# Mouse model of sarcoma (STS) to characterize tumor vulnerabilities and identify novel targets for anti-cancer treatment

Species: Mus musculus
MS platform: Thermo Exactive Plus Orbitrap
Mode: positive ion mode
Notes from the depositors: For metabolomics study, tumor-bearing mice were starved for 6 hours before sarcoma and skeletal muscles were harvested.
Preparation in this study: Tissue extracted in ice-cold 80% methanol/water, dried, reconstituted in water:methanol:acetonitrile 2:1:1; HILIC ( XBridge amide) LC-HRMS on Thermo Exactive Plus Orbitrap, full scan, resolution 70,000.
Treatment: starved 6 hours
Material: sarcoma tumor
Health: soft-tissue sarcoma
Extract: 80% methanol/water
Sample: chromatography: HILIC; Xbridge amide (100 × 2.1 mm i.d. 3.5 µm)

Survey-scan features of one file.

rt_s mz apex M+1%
584 112.100 2.6e4 -
585 95.064 6.0e4 -
585 176.876 3.8e4 -
585 227.114 2.9e4 -
587 187.001 2.8e4 -
587 218.896 2.3e4 -
588 196.878 2.8e4 -
588 247.166 2.3e4 -
589 349.055 1.3e5 -
589 137.046 9.9e4 -
589 428.037 5.3e4 -
589 257.090 2.4e4 -
591 170.097 5.4e4 -
591 266.160 3.5e4 -
591 142.027 2.9e4 -
597 170.093 2.2e5 -
600 161.104 3.2e4 -
602 123.055 4.2e5 -
602 110.072 2.2e5 -
603 119.019 7.4e4 -
603 118.091 2.4e4 -
605 116.986 4.9e5 -
605 147.077 3.8e4 -
606 118.083 2.4e4 -
608 100.024 6.7e4 -
611 165.051 4.1e5 -
611 159.016 3.5e4 -
613 151.080 3.7e4 -
614 339.109 1.3e5 11
614 323.135 1.3e5 12
614 118.035 2.5e4 -
616 134.997 1.3e5 -
616 160.046 1.3e5 -
619 176.023 4.6e4 -
621 214.647 8.8e4 16
622 123.055 4.3e5 -
622 72.081 2.0e5 -
625 123.594 3.7e5 -
625 268.164 1.5e5 13
625 284.138 1.0e5 12
625 124.096 4.7e4 -
625 136.931 2.9e4 -
625 246.198 2.5e4 -
625 225.132 2.1e4 -
626 229.155 2.1e5 11
626 228.171 9.1e4 14
626 340.224 6.6e4 -
626 117.102 3.7e4 -
626 290.208 3.3e4 -
626 147.613 3.0e4 -
626 183.150 2.4e4 -
626 379.232 2.2e4 -
628 116.071 3.1e5 -
628 170.123 5.3e4 -
628 127.039 2.3e4 -
628 89.311 2.1e4 -
629 124.025 4.4e5 -
631 144.102 4.0e5 7
631 114.091 3.6e5 -
631 72.081 2.2e5 -
631 415.135 1.4e5 20
631 247.179 1.2e5 -
631 204.148 5.8e4 -
631 231.070 3.7e4 -
631 203.143 2.8e4 -
632 218.150 2.2e5 10
632 248.161 1.3e5 -
632 168.152 6.3e4 -
632 130.080 5.1e4 -
632 183.111 5.1e4 -
632 82.998 3.6e4 -
632 151.126 2.3e4 -
632 247.043 2.2e4 -
633 255.145 5.2e5 11
633 232.166 1.0e5 -
633 221.150 4.9e4 -
633 171.053 4.4e4 -
633 225.053 4.3e4 -
633 288.228 3.9e4 -
633 203.141 2.9e4 -
633 162.126 2.5e4 -
633 145.098 2.4e4 -
633 278.695 2.4e4 -
633 130.079 2.4e4 -
633 143.118 2.3e4 -
633 172.108 2.2e4 -
635 260.172 2.6e5 10
635 148.110 1.9e5 -
635 115.087 1.7e5 -
635 205.155 1.4e5 14
635 241.130 1.4e5 15
635 260.197 6.0e4 -
635 210.109 5.8e4 -
635 213.121 5.5e4 -
635 293.219 5.0e4 -
635 204.134 4.8e4 -
635 160.108 4.7e4 -
635 98.097 4.7e4 -
635 213.639 4.3e4 -
635 250.094 3.7e4 -
635 315.201 3.6e4 -
635 229.095 3.5e4 -
635 155.079 3.5e4 -
635 353.147 2.9e4 -
635 85.078 2.9e4 -
635 242.162 2.9e4 -
635 337.183 2.8e4 -
635 414.156 2.6e4 -
635 158.129 2.5e4 -
635 337.170 2.3e4 -
636 191.077 5.0e5 6
636 170.093 3.6e5 8
636 193.132 3.1e5 17
636 185.129 2.7e5 22
636 184.074 2.3e5 -
636 246.157 2.0e5 -
636 190.157 2.0e5 -
636 207.051 1.7e5 -
636 72.081 1.5e5 -
636 245.081 1.5e5 -
636 174.124 1.2e5 -
636 359.164 1.1e5 -
636 112.076 9.2e4 -
636 203.071 8.3e4 -
636 144.139 6.7e4 -
636 131.083 6.4e4 -
636 163.108 5.8e4 -
636 331.166 5.6e4 -
636 101.107 5.5e4 -
636 211.142 5.1e4 -
636 82.065 4.8e4 -
636 375.138 4.6e4 -
636 152.068 4.5e4 -
636 111.092 4.5e4 -
636 527.252 4.4e4 -
636 311.036 4.3e4 -
636 289.054 4.0e4 -
636 223.025 3.8e4 -
636 186.124 3.7e4 -
636 159.611 3.6e4 -
636 312.203 3.5e4 -
636 188.140 3.2e4 -
636 521.235 3.0e4 -
636 479.124 2.8e4 -
636 85.065 2.7e4 -
636 298.097 2.6e4 -
636 200.140 2.5e4 -
636 315.188 2.5e4 -
636 503.319 2.2e4 -
636 593.452 2.2e4 -
637 369.250 2.6e5 19
637 101.071 2.0e5 -
637 252.163 1.5e5 30
637 226.087 9.6e4 -
637 229.104 9.0e4 -
637 204.123 4.0e4 -
637 279.187 2.7e4 -
637 252.135 2.5e4 -
637 94.065 2.2e4 -
639 114.066 3.5e5 -
639 90.055 7.8e4 -
639 133.074 4.6e4 -
639 258.111 2.3e4 -
640 70.065 1.1e5 -
640 70.064 3.4e4 -
640 131.093 2.2e4 -
640 74.023 2.2e4 -
641 146.060 3.5e5 -
641 175.126 3.0e5 -
641 158.621 4.9e4 -
641 144.593 2.3e4 -
642 300.690 4.2e5 27
642 347.229 3.5e5 15
642 85.084 2.0e5 -
642 157.109 8.6e4 -
642 117.074 3.9e4 -
642 291.703 2.3e4 -
644 124.025 5.0e5 -
644 349.231 4.1e5 12
644 213.075 2.3e5 7
644 325.161 1.9e5 13
644 243.176 1.2e5 -
644 114.103 6.1e4 -
644 118.090 3.6e4 -
644 273.087 3.2e4 -
644 487.214 2.8e4 -
644 158.997 2.7e4 -
644 132.082 2.6e4 -
644 257.110 2.6e4 -
644 198.124 2.3e4 -
644 272.018 2.3e4 -
644 97.076 2.2e4 -
645 371.213 1.1e5 11
645 188.176 4.8e4 -
645 365.189 3.9e4 -
645 621.459 2.4e4 -
645 132.072 2.2e4 -
646 175.111 3.9e5 -
646 292.198 1.1e5 15
646 179.090 7.2e4 -
